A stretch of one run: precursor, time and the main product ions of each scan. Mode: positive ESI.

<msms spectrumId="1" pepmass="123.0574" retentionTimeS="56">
<mzs>80.052 81.073 95.954 97.013 105.942 123.057</mzs>
<intensities>100 12 15 10 4 58</intensities>
</msms>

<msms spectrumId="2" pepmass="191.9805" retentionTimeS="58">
<mzs>90.953 102.973 105.964 106.078 107.054 107.961 116.961 116.988 120.985 123.968 150.968 152.979 153.009 163.957</mzs>
<intensities>38 12 47 23 12 46 27 10 10 100 11 14 12 12</intensities>
</msms>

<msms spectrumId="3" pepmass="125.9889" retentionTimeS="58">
<mzs>74.980 81.071 84.963 97.012 100.949 102.972 116.975 120.985</mzs>
<intensities>16 13 100 12 15 47 13 27</intensities>
</msms>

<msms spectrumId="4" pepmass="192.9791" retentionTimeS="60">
<mzs>79.001 90.951 107.961 114.016 118.984 120.989 123.966 131.978 135.047 136.961 137.013 138.994 171.034 174.020</mzs>
<intensities>13 20 42 16 14 16 100 12 30 12 15 12 12 15</intensities>
</msms>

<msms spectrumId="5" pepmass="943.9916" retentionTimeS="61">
<mzs>143.004 153.005 474.263 474.794 495.413 557.657 632.419 641.885 663.690 665.839 674.780 886.083 922.564 943.988</mzs>
<intensities>8 10 9 13 9 10 8 11 9 9 9 9 9 100</intensities>
</msms>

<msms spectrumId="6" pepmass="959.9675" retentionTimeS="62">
<mzs>91.006 95.074 265.943 278.972 321.935 341.938 371.947 454.849 556.062 565.965 825.972 826.969 957.997 959.962</mzs>
<intensities>18 25 18 19 35 25 19 17 20 24 21 25 100 35</intensities>
</msms>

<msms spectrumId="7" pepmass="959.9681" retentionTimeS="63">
<mzs>105.071 177.114 195.040 197.023 353.945 381.406 465.939 693.964 713.957 776.479 825.960 922.031 933.428 957.994</mzs>
<intensities>16 16 16 16 21 16 18 16 30 19 19 26 16 100</intensities>
</msms>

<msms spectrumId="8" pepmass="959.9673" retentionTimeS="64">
<mzs>99.016 131.090 189.938 234.964 245.930 247.949 256.971 355.910 366.342 486.145 638.540 789.989 958.003 959.964</mzs>
<intensities>14 17 13 14 17 26 15 15 19 14 16 23 100 83</intensities>
</msms>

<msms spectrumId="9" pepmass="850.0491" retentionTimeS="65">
<mzs>183.958 245.936 246.923 261.957 266.931 319.934 339.943 402.849 449.958 543.964 563.964 675.972 808.000 809.002</mzs>
<intensities>5 13 5 5 11 9 5 6 6 6 11 11 100 15</intensities>
</msms>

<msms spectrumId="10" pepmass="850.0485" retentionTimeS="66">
<mzs>155.988 175.990 245.941 246.926 263.949 266.932 320.902 391.933 543.962 563.970 675.974 808.002 808.996 850.044</mzs>
<intensities>7 8 10 6 7 7 6 8 7 9 19 100 20 8</intensities>
</msms>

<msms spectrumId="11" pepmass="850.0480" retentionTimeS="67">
<mzs>95.012 155.004 155.984 245.940 250.902 266.934 319.925 411.945 583.970 675.993 676.990 808.002 809.007 850.044</mzs>
<intensities>6 6 6 25 7 6 7 6 9 13 7 100 23 13</intensities>
</msms>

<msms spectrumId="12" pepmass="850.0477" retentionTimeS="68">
<mzs>95.014 175.994 232.920 243.942 245.940 254.978 299.930 357.945 411.939 583.964 675.980 807.999 809.001 850.045</mzs>
<intensities>5 4 4 5 13 4 8 5 7 5 18 100 13 5</intensities>
</msms>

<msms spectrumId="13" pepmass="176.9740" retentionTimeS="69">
<mzs>90.950 91.058 97.009 100.947 108.952 108.962 116.970 116.988 119.054 120.981 125.006 125.964 151.021 153.009</mzs>
<intensities>100 21 51 23 21 20 22 26 41 22 35 66 28 30</intensities>
</msms>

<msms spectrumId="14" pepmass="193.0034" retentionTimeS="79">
<mzs>84.964 87.959 90.950 108.966 123.966 124.977 125.086 134.977 135.046 138.992 147.024 165.991 182.986 188.071</mzs>
<intensities>21 10 18 15 100 10 10 26 21 10 11 9 9 14</intensities>
</msms>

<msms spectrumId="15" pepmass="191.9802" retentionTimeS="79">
<mzs>84.963 90.952 97.067 116.990 118.947 121.968 122.975 123.967 125.963 132.957 146.980 150.968 167.966 186.996</mzs>
<intensities>20 30 10 12 10 13 22 100 10 10 17 12 12 10</intensities>
</msms>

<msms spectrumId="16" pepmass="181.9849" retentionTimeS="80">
<mzs>90.950 97.971 108.959 111.967 113.967 115.981 118.944 126.972 129.981 131.976 136.953 149.987 154.965 159.972</mzs>
<intensities>38 24 37 10 44 12 11 10 9 100 28 11 12 9</intensities>
</msms>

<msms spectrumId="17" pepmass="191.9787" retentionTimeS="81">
<mzs>84.964 90.951 105.963 107.964 116.965 123.968 125.973 135.045 136.956 146.979 150.974 164.975 168.949 174.976</mzs>
<intensities>34 45 46 15 15 100 15 23 19 22 21 14 20 15</intensities>
</msms>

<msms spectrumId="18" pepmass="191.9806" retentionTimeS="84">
<mzs>90.950 98.098 99.008 102.973 105.952 107.964 108.960 118.945 121.966 123.967 133.963 147.029 150.968 151.968</mzs>
<intensities>31 8 10 10 8 9 17 12 13 100 12 8 14 9</intensities>
</msms>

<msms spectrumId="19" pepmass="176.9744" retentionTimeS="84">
<mzs>84.961 90.950 91.053 97.010 107.952 108.961 122.023 125.004 125.945 125.965 127.972 135.946 136.950 153.956</mzs>
<intensities>26 43 36 100 39 16 16 22 15 30 15 28 15 43</intensities>
</msms>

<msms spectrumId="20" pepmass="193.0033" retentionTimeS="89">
<mzs>74.979 79.062 84.961 88.971 107.054 107.961 108.964 119.002 123.967 128.963 130.932 135.047 136.055 136.959</mzs>
<intensities>12 20 21 12 29 35 13 13 100 18 14 51 16 13</intensities>
</msms>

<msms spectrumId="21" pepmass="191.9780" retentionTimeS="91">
<mzs>90.952 102.973 105.072 105.962 107.961 108.965 118.945 118.985 123.966 135.046 136.955 137.033 152.961 156.900</mzs>
<intensities>21 21 12 21 32 24 24 17 100 24 15 13 11 11</intensities>
</msms>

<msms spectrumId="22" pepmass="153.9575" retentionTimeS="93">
<mzs>79.001 90.951 92.958 97.009 100.943 101.945 105.043 108.962 109.962 115.015 117.070 125.963 126.971 153.961</mzs>
<intensities>26 41 13 100 12 15 13 28 23 12 16 54 24 26</intensities>
</msms>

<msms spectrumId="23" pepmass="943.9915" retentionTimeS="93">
<mzs>91.068 319.930 424.748 447.350 524.214 595.680 613.276 628.041 636.074 658.596 721.511 806.712 942.143 943.998</mzs>
<intensities>19 9 13 11 11 13 13 14 9 10 9 12 17 100</intensities>
</msms>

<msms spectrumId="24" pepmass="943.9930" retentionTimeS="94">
<mzs>182.970 197.001 197.079 463.896 485.750 538.707 566.092 578.805 594.887 597.811 637.152 696.657 902.013 943.988</mzs>
<intensities>10 11 10 14 12 11 13 12 10 12 15 12 10 100</intensities>
</msms>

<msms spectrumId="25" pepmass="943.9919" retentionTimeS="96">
<mzs>95.016 97.078 133.993 134.980 289.105 447.788 451.947 490.589 670.571 754.578 845.166 890.926 928.677 943.985</mzs>
<intensities>16 12 13 22 14 18 15 15 12 13 21 12 12 100</intensities>
</msms>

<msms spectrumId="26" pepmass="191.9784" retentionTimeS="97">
<mzs>84.960 90.950 91.056 98.940 100.996 105.964 107.962 108.960 120.960 123.967 124.961 135.044 150.960 165.042</mzs>
<intensities>13 11 12 12 15 18 19 24 15 100 11 11 12 10</intensities>
</msms>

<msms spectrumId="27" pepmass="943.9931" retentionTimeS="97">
<mzs>240.911 262.049 290.865 297.166 309.038 404.486 570.396 570.782 685.145 789.659 901.982 922.005 937.188 943.997</mzs>
<intensities>11 6 9 13 7 13 10 8 16 6 8 6 9 100</intensities>
</msms>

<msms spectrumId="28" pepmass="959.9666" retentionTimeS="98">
<mzs>99.997 155.983 232.929 247.936 258.963 279.922 388.762 452.934 521.818 565.969 585.237 834.079 957.989 959.974</mzs>
<intensities>16 17 20 21 16 14 13 13 16 16 13 17 100 39</intensities>
</msms>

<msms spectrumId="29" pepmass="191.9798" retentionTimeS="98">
<mzs>84.965 90.952 105.968 116.972 118.946 121.964 123.047 123.966 125.962 129.950 136.957 140.954 146.978 176.942</mzs>
<intensities>13 20 17 11 10 10 8 100 9 9 19 9 10 11</intensities>
</msms>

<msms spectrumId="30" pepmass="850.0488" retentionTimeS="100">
<mzs>101.996 245.939 266.927 299.926 319.952 432.936 451.954 563.977 655.979 675.980 695.999 807.996 808.997 850.048</mzs>
<intensities>7 10 7 12 6 7 8 10 6 18 6 100 14 12</intensities>
</msms>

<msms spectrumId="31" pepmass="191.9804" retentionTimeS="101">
<mzs>76.972 79.055 84.961 90.947 105.967 107.955 108.962 122.973 123.965 133.012 135.047 136.954 150.970 154.947</mzs>
<intensities>11 13 13 14 60 20 24 15 100 13 12 36 15 13</intensities>
</msms>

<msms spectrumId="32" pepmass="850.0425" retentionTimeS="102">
<mzs>92.034 182.970 245.937 247.935 254.973 299.925 340.925 451.962 543.967 563.973 655.978 675.982 807.996 808.996</mzs>
<intensities>11 12 19 11 20 9 10 10 14 13 10 39 100 26</intensities>
</msms>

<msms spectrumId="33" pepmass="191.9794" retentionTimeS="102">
<mzs>84.961 90.951 95.053 100.970 102.971 105.072 107.963 108.963 118.943 123.968 135.042 144.950 150.972 151.003</mzs>
<intensities>18 30 14 16 18 18 31 17 16 100 22 13 14 12</intensities>
</msms>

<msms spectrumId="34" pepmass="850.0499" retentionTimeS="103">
<mzs>243.950 245.935 247.937 254.982 299.925 320.911 471.963 563.971 655.989 675.980 695.987 808.000 809.006 850.061</mzs>
<intensities>10 30 12 11 12 8 8 8 12 24 9 100 19 11</intensities>
</msms>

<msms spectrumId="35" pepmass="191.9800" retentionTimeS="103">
<mzs>100.953 103.952 107.961 108.963 110.947 115.032 116.974 118.945 118.980 120.986 122.970 123.967 125.969 188.980</mzs>
<intensities>29 14 14 18 16 16 17 20 14 13 32 100 22 15</intensities>
</msms>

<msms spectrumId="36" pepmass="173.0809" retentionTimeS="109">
<mzs>84.963 86.099 88.971 90.948 97.008 101.001 102.974 108.959 118.949 132.961 148.974 149.019 150.029 167.988</mzs>
<intensities>100 13 25 28 15 12 29 20 16 18 19 11 12 11</intensities>
</msms>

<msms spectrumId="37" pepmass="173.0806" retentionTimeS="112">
<mzs>81.072 84.962 90.948 91.057 97.011 102.974 131.975 133.959 138.991 139.020 144.094 150.971 167.977 168.983</mzs>
<intensities>9 100 18 8 8 20 11 8 19 14 8 12 9 7</intensities>
</msms>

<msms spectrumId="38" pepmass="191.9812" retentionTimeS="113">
<mzs>84.963 90.951 98.980 102.973 105.968 118.944 122.152 123.966 125.970 134.978 135.017 135.048 146.999 147.057</mzs>
<intensities>10 14 9 11 14 14 9 100 16 11 9 16 11 10</intensities>
</msms>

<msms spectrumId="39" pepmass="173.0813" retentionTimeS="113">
<mzs>80.935 84.963 97.009 99.006 102.970 107.952 109.066 109.962 120.986 122.020 149.943 150.976 168.984 173.085</mzs>
<intensities>10 100 30 17 22 11 10 21 24 16 10 21 18 23</intensities>
</msms>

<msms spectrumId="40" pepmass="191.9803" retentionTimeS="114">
<mzs>84.962 90.952 100.948 107.051 108.962 121.967 122.970 123.967 126.949 134.977 135.046 136.955 146.946 169.040</mzs>
<intensities>15 16 11 11 11 13 17 100 11 17 12 13 10 18</intensities>
</msms>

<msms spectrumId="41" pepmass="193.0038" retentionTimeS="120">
<mzs>84.965 90.951 107.053 107.961 108.966 116.972 120.984 123.969 135.047 136.955 145.921 159.040 165.011 168.983</mzs>
<intensities>16 39 39 34 12 15 16 100 44 16 13 14 14 14</intensities>
</msms>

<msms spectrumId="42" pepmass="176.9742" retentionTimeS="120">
<mzs>79.000 90.952 91.057 96.999 97.013 107.047 108.961 112.981 118.944 119.053 125.945 125.963 128.950 153.955</mzs>
<intensities>37 100 32 15 28 17 45 15 45 21 29 31 20 26</intensities>
</msms>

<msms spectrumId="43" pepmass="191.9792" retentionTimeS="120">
<mzs>74.976 83.053 90.951 105.968 107.962 120.986 121.969 123.966 131.962 137.015 147.117 154.972 167.965 174.988</mzs>
<intensities>12 15 35 19 23 17 14 100 13 24 22 17 27 15</intensities>
</msms>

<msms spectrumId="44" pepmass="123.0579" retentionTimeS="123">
<mzs>79.041 80.052 96.047 113.064 123.058</mzs>
<intensities>11 100 38 13 76</intensities>
</msms>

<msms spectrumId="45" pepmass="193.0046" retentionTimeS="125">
<mzs>102.957 105.956 107.052 110.973 119.002 120.982 123.083 123.967 125.962 132.958 135.047 136.046 136.958 146.985</mzs>
<intensities>21 11 17 12 14 21 11 100 10 23 51 13 14 12</intensities>
</msms>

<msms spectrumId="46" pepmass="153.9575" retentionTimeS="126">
<mzs>79.057 81.071 90.951 100.949 107.953 108.961 113.962 125.961 130.998 150.972 153.958</mzs>
<intensities>23 11 100 17 27 33 12 31 8 9 22</intensities>
</msms>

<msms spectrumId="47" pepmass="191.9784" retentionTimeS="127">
<mzs>84.963 100.994 105.075 105.963 107.959 108.964 110.957 116.984 123.966 135.046 136.954 139.986 154.970 173.042</mzs>
<intensities>14 15 17 15 27 20 16 14 100 19 47 16 16 14</intensities>
</msms>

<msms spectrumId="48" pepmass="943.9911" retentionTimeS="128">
<mzs>213.994 301.958 323.060 343.882 395.437 470.246 539.782 548.297 680.030 716.989 745.477 749.250 757.233 943.983</mzs>
<intensities>13 12 10 11 10 9 13 11 10 9 11 9 12 100</intensities>
</msms>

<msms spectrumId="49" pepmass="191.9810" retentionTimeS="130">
<mzs>82.950 84.947 84.966 90.950 105.963 107.958 119.004 123.966 134.977 135.049 136.956 146.977 150.973 154.969</mzs>
<intensities>15 13 20 36 27 13 20 100 17 15 24 13 22 15</intensities>
</msms>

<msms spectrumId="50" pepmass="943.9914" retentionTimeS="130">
<mzs>175.939 481.371 498.664 521.067 526.235 526.852 541.733 566.772 620.895 693.149 701.835 738.876 794.898 943.992</mzs>
<intensities>11 10 9 10 10 10 11 9 12 13 11 15 10 100</intensities>
</msms>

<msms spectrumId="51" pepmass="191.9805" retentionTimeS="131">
<mzs>81.073 82.949 85.949 90.950 105.966 107.054 108.960 121.965 123.967 135.047 153.015 153.095 154.971 167.950</mzs>
<intensities>15 16 13 60 43 13 23 22 100 45 16 13 16 14</intensities>
</msms>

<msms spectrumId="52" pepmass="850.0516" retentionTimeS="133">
<mzs>95.014 185.949 234.966 236.966 245.936 246.925 523.946 563.975 675.988 676.973 696.002 808.001 808.998 850.058</mzs>
<intensities>6 9 7 7 8 8 9 11 23 12 6 100 22 6</intensities>
</msms>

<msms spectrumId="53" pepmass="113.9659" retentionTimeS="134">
<mzs>77.994 89.955 90.950 100.946 108.961</mzs>
<intensities>5 6 100 31 65</intensities>
</msms>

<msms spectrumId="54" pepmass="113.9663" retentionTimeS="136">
<mzs>90.950 90.995 91.950 100.945 106.967 107.963 108.961 113.966</mzs>
<intensities>94 5 10 12 7 7 100 12</intensities>
</msms>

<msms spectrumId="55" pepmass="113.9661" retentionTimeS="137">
<mzs>90.950 91.948 94.945 97.997 100.091 100.945 105.973 108.959 109.074 109.114 113.967</mzs>
<intensities>100 2 4 7 2 5 3 51 3 2 4</intensities>
</msms>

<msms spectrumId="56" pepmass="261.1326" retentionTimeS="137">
<mzs>95.015 123.087 129.076 153.035 172.978 173.012 182.087 183.164 186.999 189.069 213.025 224.042 243.990 261.131</mzs>
<intensities>8 11 9 10 12 11 8 8 10 9 10 14 8 100</intensities>
</msms>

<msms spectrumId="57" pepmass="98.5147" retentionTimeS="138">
<mzs>74.960 87.007 88.083 90.950 91.951 96.012</mzs>
<intensities>7 29 8 26 9 100</intensities>
</msms>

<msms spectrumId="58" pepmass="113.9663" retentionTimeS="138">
<mzs>85.033 86.102 90.949 91.061 99.008 99.952 100.947 107.975 108.962</mzs>
<intensities>5 3 100 4 6 4 18 4 40</intensities>
</msms>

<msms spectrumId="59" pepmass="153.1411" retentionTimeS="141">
<mzs>74.953 88.953 91.056 95.050 96.084 103.957 107.952 109.961 114.977 119.956 125.110 133.012 153.141</mzs>
<intensities>4 5 10 4 10 4 2 4 7 6 9 5 100</intensities>
</msms>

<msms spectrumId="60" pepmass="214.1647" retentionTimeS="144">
<mzs>79.023 95.017 97.036 113.020 114.026 129.050 131.029 136.048 145.047 149.940 192.964 195.134 205.005 205.038</mzs>
<intensities>19 11 7 48 6 100 10 7 26 10 6 8 6 6</intensities>
</msms>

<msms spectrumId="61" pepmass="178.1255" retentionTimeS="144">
<mzs>80.052 86.016 91.059 119.049 121.073 126.005 128.064 130.971 131.084 134.974 135.081 149.969 163.985 175.991</mzs>
<intensities>16 12 100 11 22 16 11 12 10 10 9 13 12 11</intensities>
</msms>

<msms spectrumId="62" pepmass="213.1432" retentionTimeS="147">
<mzs>77.008 79.023 90.904 95.018 95.057 95.089 111.044 113.020 119.067 129.050 145.045 177.091 195.134 213.143</mzs>
<intensities>9 13 8 7 5 7 7 24 7 100 24 5 9 32</intensities>
</msms>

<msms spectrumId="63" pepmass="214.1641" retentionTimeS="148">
<mzs>75.028 77.008 79.024 105.072 111.039 113.017 115.026 116.989 117.072 129.051 131.093 147.025 195.133 202.973</mzs>
<intensities>10 15 85 15 12 28 12 11 13 100 10 10 22 11</intensities>
</msms>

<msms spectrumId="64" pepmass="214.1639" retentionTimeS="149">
<mzs>75.028 77.007 79.024 80.025 89.044 90.906 95.020 111.022 113.027 129.050 145.044 146.047 173.139 191.145</mzs>
<intensities>12 16 100 12 14 22 22 12 36 63 14 15 17 13</intensities>
</msms>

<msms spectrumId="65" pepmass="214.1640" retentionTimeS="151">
<mzs>75.027 77.007 77.045 79.024 80.024 91.061 93.039 95.017 97.032 113.025 117.073 129.051 145.048 149.104</mzs>
<intensities>8 26 11 100 12 8 8 11 10 12 9 24 16 8</intensities>
</msms>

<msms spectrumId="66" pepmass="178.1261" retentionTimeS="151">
<mzs>91.057 94.903 95.010 96.900 115.055 119.051 122.039 125.965 131.975 135.082 158.976 159.049 164.053 178.125</mzs>
<intensities>100 10 11 10 19 21 10 11 11 11 10 14 11 20</intensities>
</msms>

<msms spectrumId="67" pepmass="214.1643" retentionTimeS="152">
<mzs>79.024 81.002 91.056 93.040 95.020 95.053 97.035 103.060 113.027 117.075 129.053 131.090 135.091 173.133</mzs>
<intensities>100 9 6 14 19 7 10 6 7 10 11 6 6 7</intensities>
</msms>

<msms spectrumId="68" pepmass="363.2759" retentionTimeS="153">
<mzs>79.058 81.073 95.090 121.016 134.994 149.025 153.006 155.020 156.995 171.017 172.016 172.997 173.033 247.949</mzs>
<intensities>8 7 7 10 6 9 12 54 8 100 11 7 19 6</intensities>
</msms>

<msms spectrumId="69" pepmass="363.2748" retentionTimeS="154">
<mzs>119.087 123.084 137.012 139.025 153.005 155.021 156.021 157.000 163.007 171.016 172.015 173.014 173.030 189.026</mzs>
<intensities>6 9 12 8 20 48 6 20 6 100 8 8 5 12</intensities>
</msms>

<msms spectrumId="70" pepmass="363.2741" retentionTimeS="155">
<mzs>79.024 95.076 111.085 121.017 137.009 149.033 153.006 154.991 155.020 156.021 157.003 171.017 173.016 184.961</mzs>
<intensities>5 5 5 6 11 5 15 5 27 5 13 100 6 5</intensities>
</msms>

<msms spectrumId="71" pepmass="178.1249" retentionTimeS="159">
<mzs>81.071 84.022 89.940 91.057 119.049 134.975 136.960 142.068 153.940 161.047 161.076 168.978 171.035 178.125</mzs>
<intensities>14 15 8 100 12 12 14 11 10 11 12 8 11 20</intensities>
</msms>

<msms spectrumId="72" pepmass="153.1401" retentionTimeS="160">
<mzs>81.072 92.900 96.083 102.937 107.020 108.963 115.968 123.094 147.947 153.142</mzs>
<intensities>18 6 5 5 7 6 8 11 6 100</intensities>
</msms>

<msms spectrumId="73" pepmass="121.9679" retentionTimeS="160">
<mzs>78.035 80.052 80.934 93.024 96.045 98.953 99.952 105.048 108.962 110.038 115.963 116.952 117.960 121.969</mzs>
<intensities>11 68 39 12 33 59 12 28 8 13 10 9 15 100</intensities>
</msms>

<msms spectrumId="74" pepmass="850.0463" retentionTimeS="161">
<mzs>79.061 83.054 86.101 88.022 184.081 203.962 245.940 247.938 299.926 319.929 543.960 675.981 807.998 809.001</mzs>
<intensities>11 11 13 10 10 13 16 11 9 12 12 28 100 14</intensities>
</msms>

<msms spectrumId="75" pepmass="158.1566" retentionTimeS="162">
<mzs>74.940 80.060 80.934 81.015 92.946 94.947 102.094 115.968 116.971 121.961 130.071 137.096 145.055 158.158</mzs>
<intensities>14 23 13 13 18 15 74 26 12 14 15 15 14 100</intensities>
</msms>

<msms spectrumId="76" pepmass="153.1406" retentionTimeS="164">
<mzs>82.933 82.959 83.054 88.954 90.950 95.012 95.064 98.082 102.939 134.995 153.140</mzs>
<intensities>6 7 7 8 13 10 9 8 5 13 100</intensities>
</msms>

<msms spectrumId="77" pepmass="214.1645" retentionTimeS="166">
<mzs>75.028 77.008 79.023 80.025 81.021 93.038 95.017 97.036 99.065 113.028 117.075 135.085 149.940 191.152</mzs>
<intensities>13 12 100 10 8 8 16 15 6 11 19 8 5 15</intensities>
</msms>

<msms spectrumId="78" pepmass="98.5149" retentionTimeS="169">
<mzs>75.001 87.008 90.951 96.008</mzs>
<intensities>26 69 100 48</intensities>
</msms>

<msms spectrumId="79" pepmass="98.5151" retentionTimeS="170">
<mzs>75.002 84.009 87.008 87.082 90.949 93.009 96.013</mzs>
<intensities>40 26 94 36 100 25 83</intensities>
</msms>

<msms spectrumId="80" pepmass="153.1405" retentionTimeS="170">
<mzs>79.058 84.070 96.084 101.070 109.105 111.972 125.110 135.083 153.141</mzs>
<intensities>21 9 17 7 9 7 10 11 100</intensities>
</msms>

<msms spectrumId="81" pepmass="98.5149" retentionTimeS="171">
<mzs>76.931 87.007 88.010 88.025 90.949 96.017</mzs>
<intensities>39 100 46 54 92 53</intensities>
</msms>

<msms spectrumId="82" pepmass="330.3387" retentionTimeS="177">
<mzs>95.086 100.905 104.109 107.061 108.965 131.084 151.115 184.960 202.965 230.145 254.083 268.270 312.336 330.339</mzs>
<intensities>25 22 14 15 17 16 25 36 36 15 15 15 17 100</intensities>
</msms>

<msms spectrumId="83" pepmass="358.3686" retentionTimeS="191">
<mzs>95.084 106.089 108.959 130.829 163.078 166.987 183.077 190.986 198.059 202.105 212.954 240.907 356.342 358.367</mzs>
<intensities>15 20 13 21 15 16 14 17 16 16 15 18 17 100</intensities>
</msms>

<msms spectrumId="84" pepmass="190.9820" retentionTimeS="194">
<mzs>91.033 98.954 105.965 107.965 109.036 119.068 121.967 122.969 131.967 133.070 134.961 151.955 167.008 169.038</mzs>
<intensities>11 10 54 17 14 22 100 11 18 18 11 13 16 21</intensities>
</msms>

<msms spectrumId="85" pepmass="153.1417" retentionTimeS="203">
<mzs>91.058 95.053 96.084 111.050 111.955 116.960 125.108 153.141</mzs>
<intensities>6 8 14 8 11 5 10 100</intensities>
</msms>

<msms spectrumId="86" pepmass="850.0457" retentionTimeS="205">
<mzs>81.036 93.072 133.977 182.970 184.075 203.955 236.962 245.944 319.941 339.940 675.983 693.986 808.001 809.005</mzs>
<intensities>9 11 8 10 11 8 9 16 11 9 14 14 100 13</intensities>
</msms>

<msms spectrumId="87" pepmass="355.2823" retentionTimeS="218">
<mzs>81.074 83.050 91.058 129.073 144.090 199.964 213.946 252.078 256.014 258.860 282.278 315.004 335.209 355.283</mzs>
<intensities>16 14 16 13 17 16 18 17 14 16 15 16 15 100</intensities>
</msms>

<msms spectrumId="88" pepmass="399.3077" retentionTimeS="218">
<mzs>104.968 108.959 113.969 116.989 119.090 129.073 136.934 188.926 190.959 207.179 230.116 250.886 266.934 384.293</mzs>
<intensities>56 58 81 59 100 56 73 56 63 56 54 78 53 61</intensities>
</msms>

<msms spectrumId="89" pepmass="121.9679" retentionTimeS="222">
<mzs>79.057 80.054 80.933 89.952 96.049 97.955 98.948 99.948 106.016 107.015 111.034 116.956 121.968</mzs>
<intensities>12 8 35 8 19 9 37 4 13 23 13 18 100</intensities>
</msms>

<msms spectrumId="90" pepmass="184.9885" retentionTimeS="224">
<mzs>84.963 102.961 105.061 116.975 117.985 123.115 123.968 126.973 149.970 160.991</mzs>
<intensities>9 9 8 100 10 8 3 9 7 11</intensities>
</msms>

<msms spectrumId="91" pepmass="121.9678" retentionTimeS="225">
<mzs>88.025 98.952 116.956 121.968</mzs>
<intensities>12 19 13 100</intensities>
</msms>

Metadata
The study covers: Mus musculus, Leishmania major
Instrument: maXis
Title: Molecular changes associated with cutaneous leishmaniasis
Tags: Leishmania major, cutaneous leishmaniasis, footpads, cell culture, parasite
